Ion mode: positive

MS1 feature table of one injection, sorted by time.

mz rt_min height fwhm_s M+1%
500.412 16.57 4.4e1 5 -
833.630 16.57 3.9e1 3 -
513.419 16.58 1.0e2 7 -
593.569 16.58 8.9e1 5 -
585.491 16.58 8.1e1 9 -
610.629 16.58 7.3e1 3 -
540.440 16.58 7.1e1 9 -
713.591 16.58 5.4e1 6 -
457.353 16.58 5.4e1 3 -
102.091 16.58 4.9e1 9 -
636.636 16.59 1.1e2 6 -
504.445 16.59 7.3e1 3 -
688.518 16.59 6.8e1 4 -
394.345 16.59 6.6e1 5 -
729.602 16.59 6.0e1 6 -
728.608 16.59 5.9e1 4 -
635.433 16.59 4.3e1 5 -
496.457 16.60 1.3e2 9 -
391.293 16.60 1.3e2 23 -
549.498 16.60 1.1e2 3 -
459.354 16.60 8.6e1 4 -
492.441 16.60 8.3e1 11 -
544.461 16.60 8.2e1 4 -
581.585 16.60 6.9e1 7 -
367.309 16.60 6.2e1 8 -
676.675 16.60 5.5e1 4 -
488.406 16.60 5.0e1 4 -
731.596 16.60 4.8e1 4 -
406.339 16.60 4.5e1 4 -
583.593 16.60 4.3e1 4 -
458.362 16.60 3.8e1 8 -
626.533 16.61 1.2e2 5 -
670.567 16.61 1.2e2 6 -
659.533 16.61 1.1e2 12 -
618.467 16.61 5.9e1 4 -
789.619 16.61 5.5e1 6 -
622.613 16.62 1.0e2 2 -
745.582 16.62 6.2e1 5 -
357.261 16.62 1.3e2 30 -
519.454 16.62 1.1e2 12 -
501.408 16.62 8.2e1 17 -
518.462 16.62 7.1e1 4 -
746.571 16.62 7.1e1 4 -
687.593 16.62 5.8e1 5 -
371.276 16.62 5.5e1 4 -
471.362 16.62 4.8e1 3 -
708.518 16.62 4.5e1 7 -
668.200 16.62 3.9e1 3 -
522.491 16.63 1.2e2 18 -
449.384 16.63 1.0e2 4 -
518.454 16.63 9.1e1 8 -
453.402 16.63 9.0e1 6 -
478.419 16.63 8.4e1 4 -
642.563 16.63 8.3e1 7 -
574.438 16.63 8.3e1 7 -
523.492 16.63 8.0e1 10 -
582.602 16.63 8.0e1 4 -
585.498 16.63 8.0e1 8 -
641.542 16.63 8.0e1 12 -
669.572 16.63 6.7e1 7 -
716.566 16.63 6.7e1 7 -
660.499 16.63 5.8e1 3 -
368.314 16.63 5.5e1 3 -
620.594 16.64 1.1e2 5 -
459.346 16.64 1.1e2 12 -
473.375 16.64 7.8e1 4 -
567.566 16.64 7.8e1 8 -
462.400 16.64 6.1e1 6 -
688.499 16.64 4.1e1 3 -
732.288 16.64 3.7e1 2 -
436.386 16.65 1.2e2 19 -
463.394 16.65 1.1e2 33 -
509.474 16.65 1.0e2 20 -
579.544 16.65 1.0e2 4 -
616.574 16.65 9.2e1 5 -
630.585 16.65 8.4e1 4 -
610.621 16.65 8.1e1 5 -
660.628 16.65 8.1e1 11 -
583.508 16.65 7.9e1 4 -
489.340 16.65 7.8e1 11 -
490.423 16.65 7.2e1 2 -
688.637 16.65 6.9e1 5 -
377.304 16.65 6.8e1 4 -
581.482 16.65 5.1e1 4 -
787.298 16.65 4.4e1 4 -
530.440 16.66 1.1e2 17 -
632.594 16.66 1.1e2 3 -
507.449 16.66 1.1e2 6 -
577.535 16.66 1.0e2 4 -
644.609 16.66 7.4e1 8 -
442.358 16.66 6.1e1 10 -
217.103 16.66 5.2e1 3 -
679.456 16.66 5.0e1 7 -
291.257 16.66 4.4e1 3 -
427.403 16.66 4.3e1 5 -
774.299 16.66 3.9e1 2 -
447.347 16.67 1.2e2 6 -
510.488 16.67 1.2e2 18 -
646.614 16.67 9.5e1 8 -
553.533 16.67 8.5e1 9 -
631.591 16.67 6.4e1 4 -
674.507 16.67 4.7e1 4 -
359.243 16.67 4.3e1 3 -
494.447 16.68 1.3e2 12 -
662.637 16.68 9.1e1 7 -
495.448 16.68 8.6e1 6 -
636.638 16.68 7.6e1 5 -
435.368 16.68 7.3e1 5 -
381.321 16.68 5.2e1 17 -
420.362 16.68 5.1e1 15 -
437.375 16.68 1.1e2 23 -
535.492 16.68 1.1e2 14 -
532.469 16.68 1.0e2 5 -
464.411 16.68 8.8e1 29 -
533.479 16.68 7.7e1 6 -
419.360 16.68 7.5e1 3 -
663.471 16.68 7.1e1 16 -
755.623 16.68 3.8e1 3 -
436.375 16.69 1.3e2 4 -
571.465 16.69 1.2e2 17 -
467.421 16.69 1.0e2 9 -
415.293 16.69 9.9e1 3 -
475.388 16.69 9.1e1 12 -
397.340 16.69 8.2e1 21 -
421.356 16.69 6.3e1 10 -
540.446 16.69 6.2e1 4 -
609.607 16.69 6.1e1 14 -
349.287 16.69 4.7e1 17 -
531.437 16.70 1.2e2 3 -
561.489 16.70 9.9e1 5 -
670.580 16.70 9.4e1 5 -
591.554 16.70 9.1e1 4 -
547.491 16.70 9.0e1 7 -
539.526 16.70 8.1e1 5 -
541.444 16.70 7.3e1 3 -
453.412 16.70 6.7e1 7 -
533.370 16.70 5.9e1 4 -
382.342 16.70 4.7e1 5 -
527.430 16.71 1.0e2 26 -
783.574 16.71 1.0e2 5 -
523.485 16.71 1.0e2 5 -
465.404 16.71 1.0e2 10 -
449.377 16.71 9.7e1 9 -
473.366 16.71 9.1e1 4 -
486.392 16.71 7.6e1 5 -
581.578 16.71 7.1e1 3 -
707.495 16.71 6.5e1 8 -
583.606 16.71 4.6e1 8 -
355.295 16.71 4.5e1 10 -
416.311 16.71 4.2e1 6 -
750.545 16.71 4.1e1 5 -
352.309 16.71 3.9e1 8 -
468.393 16.72 1.3e2 4 -
627.539 16.72 8.5e1 19 -
659.528 16.72 8.2e1 6 -
619.580 16.72 8.0e1 5 -
698.611 16.72 7.4e1 4 -
621.602 16.72 7.1e1 5 -
525.510 16.72 6.6e1 4 -
395.333 16.72 5.9e1 8 -
742.624 16.72 5.1e1 5 -
721.513 16.72 4.6e1 8 -
369.312 16.72 4.6e1 5 -
497.483 16.72 4.3e1 3 -
394.317 16.73 1.1e2 3 -
555.458 16.73 8.5e1 11 -
439.392 16.73 7.9e1 8 -
611.622 16.73 4.3e1 4 -
802.603 16.73 3.9e1 6 -
423.355 16.73 9.1e1 10 -
435.367 16.73 8.4e1 5 -
372.316 16.73 7.2e1 4 -
433.353 16.73 6.0e1 10 -
553.446 16.73 5.1e1 5 -
675.533 16.73 4.3e1 4 -
692.702 16.73 4.2e1 5 -
622.615 16.74 1.1e2 4 -
535.481 16.74 1.0e2 5 -
507.457 16.74 9.5e1 7 -
637.593 16.74 8.5e1 4 -
599.510 16.74 8.4e1 10 -
749.542 16.74 4.9e1 3 -
660.505 16.74 4.8e1 7 -
382.328 16.74 4.6e1 5 -
619.438 16.74 4.2e1 6 -
554.560 16.75 1.0e2 11 -
521.467 16.75 1.0e2 12 -
607.577 16.75 1.0e2 8 -
506.463 16.75 9.0e1 4 -
425.374 16.75 7.6e1 14 -
924.276 16.75 6.0e1 6 71
793.575 16.75 3.9e1 11 -
925.291 16.75 3.9e1 4 -
322.294 16.75 3.7e1 12 -
495.453 16.76 9.5e1 8 -
702.539 16.76 9.3e1 6 -
701.584 16.76 8.6e1 9 -
553.545 16.76 8.1e1 9 -
624.540 16.76 6.7e1 4 -
448.375 16.76 6.4e1 16 -
426.396 16.76 4.9e1 5 -
555.570 16.76 4.6e1 11 -
754.664 16.76 4.5e1 5 -
493.439 16.77 1.1e2 19 -
478.421 16.77 9.1e1 5 -
635.596 16.77 8.9e1 4 -
518.456 16.77 7.8e1 10 -
746.575 16.77 6.8e1 4 -
761.587 16.77 3.9e1 5 -
534.494 16.78 1.1e2 5 -
582.590 16.78 9.1e1 5 -
530.444 16.78 9.1e1 4 -
394.332 16.78 8.6e1 6 -
490.418 16.78 8.4e1 7 -
595.494 16.78 6.8e1 6 -
668.601 16.78 6.6e1 5 -
533.369 16.78 5.8e1 9 -
409.354 16.78 3.8e1 7 -
560.507 16.79 1.2e2 16 -
610.618 16.79 1.0e2 4 -
558.482 16.79 9.1e1 6 -
415.300 16.79 8.9e1 11 -
595.582 16.79 8.4e1 7 -
585.486 16.79 8.3e1 3 -
515.421 16.79 7.4e1 11 -
699.605 16.79 7.3e1 4 -
690.672 16.79 6.9e1 9 -
429.318 16.79 6.6e1 10 -
402.287 16.79 5.3e1 7 -
457.358 16.79 4.9e1 2 -
349.293 16.79 4.5e1 8 -
359.240 16.79 3.7e1 4 -
536.509 16.79 1.3e2 21 -
615.501 16.79 1.3e2 4 -
632.602 16.79 1.1e2 8 -
461.379 16.79 1.0e2 19 -
648.630 16.79 1.0e2 16 -
436.380 16.79 8.2e1 10 -
512.521 16.79 6.2e1 16 -
514.427 16.79 6.0e1 5 -
434.365 16.79 4.6e1 4 -
215.125 16.79 3.9e1 12 -
634.610 16.80 1.2e2 9 -
543.449 16.80 1.1e2 7 -
605.555 16.80 1.1e2 4 -
579.555 16.80 1.1e2 13 -
568.577 16.80 1.0e2 14 -
479.425 16.80 9.9e1 12 -
521.479 16.80 8.7e1 8 -
475.398 16.80 7.9e1 4 -
682.617 16.80 6.9e1 3 -
462.400 16.80 6.3e1 5 -
638.551 16.80 6.3e1 3 -
474.383 16.80 5.6e1 7 -
577.389 16.80 4.5e1 8 -
583.600 16.80 4.0e1 8 -
590.546 16.81 1.3e2 3 -
459.353 16.81 1.0e2 7 -
569.481 16.81 1.0e2 6 -
619.580 16.81 9.4e1 5 -
466.415 16.81 9.4e1 6 -
728.609 16.81 8.3e1 7 -
598.526 16.81 7.7e1 5 -
504.445 16.81 7.6e1 4 -
511.498 16.81 6.2e1 10 -
367.309 16.81 6.0e1 3 -
336.302 16.81 5.0e1 10 -
291.253 16.81 5.0e1 9 -
498.506 16.81 4.7e1 12 -
322.296 16.81 4.1e1 4 -
834.248 16.81 3.8e1 5 -
565.535 16.82 1.3e2 4 -
613.522 16.82 1.2e2 12 -
574.507 16.82 1.2e2 3 -
587.498 16.82 1.1e2 4 -
441.360 16.82 1.1e2 5 -
535.483 16.82 1.1e2 5 -
584.482 16.82 9.0e1 9 -
501.407 16.82 7.8e1 11 -
488.399 16.82 7.1e1 15 -
645.508 16.82 7.0e1 6 -
583.490 16.82 6.7e1 6 -
369.308 16.82 4.7e1 5 -
444.342 16.82 4.2e1 3 -
700.575 16.83 1.2e2 11 -
542.439 16.83 1.2e2 6 -
447.361 16.83 1.0e2 5 -
641.537 16.83 7.4e1 5 -
502.419 16.83 6.4e1 8 -
313.239 16.83 6.2e1 5 -
446.345 16.83 5.8e1 4 -
697.588 16.83 4.5e1 4 -
358.267 16.83 4.1e1 5 -
680.711 16.83 3.9e1 3 -
557.460 16.84 1.2e2 26 -
602.558 16.84 1.0e2 7 -
616.476 16.84 9.8e1 10 -
630.586 16.84 9.7e1 9 -
647.568 16.84 9.7e1 5 -
567.557 16.84 7.8e1 7 -
377.301 16.84 5.9e1 5 -
412.387 16.84 5.1e1 14 -
452.394 16.84 1.0e2 8 -
555.458 16.84 9.7e1 3 -
380.323 16.84 9.4e1 25 -
478.430 16.84 8.4e1 13 -
673.574 16.84 8.1e1 5 -
515.427 16.84 7.6e1 4 -
471.363 16.84 7.1e1 5 -
705.514 16.84 6.6e1 4 -
832.244 16.84 6.5e1 10 -
704.553 16.84 5.3e1 9 -
832.634 16.84 4.7e1 8 -
574.521 16.85 1.2e2 3 -
518.461 16.85 8.4e1 6 -
746.580 16.85 8.2e1 10 -
464.406 16.85 8.1e1 4 -
411.359 16.85 8.0e1 5 -
567.463 16.85 5.5e1 10 -
352.304 16.85 4.3e1 11 -
595.492 16.86 7.9e1 3 -
639.554 16.86 6.9e1 4 -
426.389 16.86 6.4e1 7 -
664.665 16.86 6.0e1 8 -
397.332 16.86 5.6e1 6 -
395.341 16.86 5.4e1 7 -
601.503 16.87 1.3e2 10 -
534.488 16.87 1.2e2 11 -
507.453 16.87 1.1e2 5 -
616.574 16.87 1.0e2 11 -
487.387 16.87 9.6e1 5 -
670.576 16.87 9.2e1 5 -
643.554 16.87 8.4e1 7 -
381.316 16.87 7.6e1 9 -
490.424 16.87 7.6e1 5 -
660.509 16.87 7.1e1 6 -
462.393 16.87 6.5e1 11 -
790.604 16.87 6.3e1 4 -
405.321 16.87 5.8e1 5 -
368.307 16.87 5.3e1 14 -
646.610 16.88 1.2e2 9 -
587.487 16.88 1.1e2 3 -
451.392 16.88 1.0e2 19 -
491.420 16.88 1.0e2 13 -
543.453 16.88 1.0e2 5 -
505.437 16.88 1.0e2 18 -
509.469 16.88 8.3e1 5 -
575.524 16.88 7.3e1 6 -
407.329 16.88 5.6e1 7 -
554.439 16.88 4.7e1 5 -
395.334 16.88 4.7e1 5 -
739.612 16.88 4.6e1 8 -
444.348 16.88 4.2e1 6 -
614.179 16.88 4.2e1 7 -
568.567 16.89 1.2e2 6 -
379.305 16.89 1.2e2 52 -
602.544 16.89 1.2e2 8 -
637.601 16.89 1.1e2 5 -
662.629 16.89 1.1e2 6 -
616.465 16.89 9.0e1 3 -
453.411 16.89 7.7e1 3 -
411.358 16.89 7.4e1 11 -
367.305 16.89 6.9e1 5 -
516.431 16.89 6.8e1 7 -
488.392 16.89 6.0e1 3 -
514.438 16.89 5.6e1 6 -
385.293 16.89 4.8e1 10 -
355.291 16.89 4.7e1 5 -
618.580 16.90 1.3e2 11 -
549.495 16.90 1.2e2 10 -
554.553 16.90 1.0e2 6 -
512.405 16.90 1.0e2 7 -
699.587 16.90 7.9e1 7 -
644.498 16.90 7.8e1 12 -
436.388 16.90 7.0e1 5 -
726.640 16.90 6.8e1 7 -
448.382 16.90 6.0e1 5 -
696.608 16.90 6.0e1 6 -
533.360 16.90 5.7e1 4 -
630.471 16.90 5.2e1 4 -
755.632 16.90 4.3e1 5 -
835.244 16.90 3.8e1 4 -
571.467 16.90 1.3e2 7 -
850.255 16.90 1.2e2 6 65
508.470 16.90 1.2e2 12 -
684.589 16.90 1.1e2 4 -
527.429 16.90 1.1e2 3 -
463.397 16.90 8.7e1 4 -
530.436 16.90 8.3e1 5 -
515.432 16.90 8.0e1 4 -
672.523 16.90 7.6e1 6 -
539.526 16.90 7.6e1 3 -
217.105 16.90 7.5e1 9 -
712.622 16.90 7.3e1 4 -
788.620 16.90 6.3e1 6 -
740.646 16.90 4.8e1 3 -
607.553 16.91 1.3e2 5 -
522.495 16.91 1.2e2 9 -
533.468 16.91 1.0e2 7 -
537.509 16.91 9.8e1 7 -
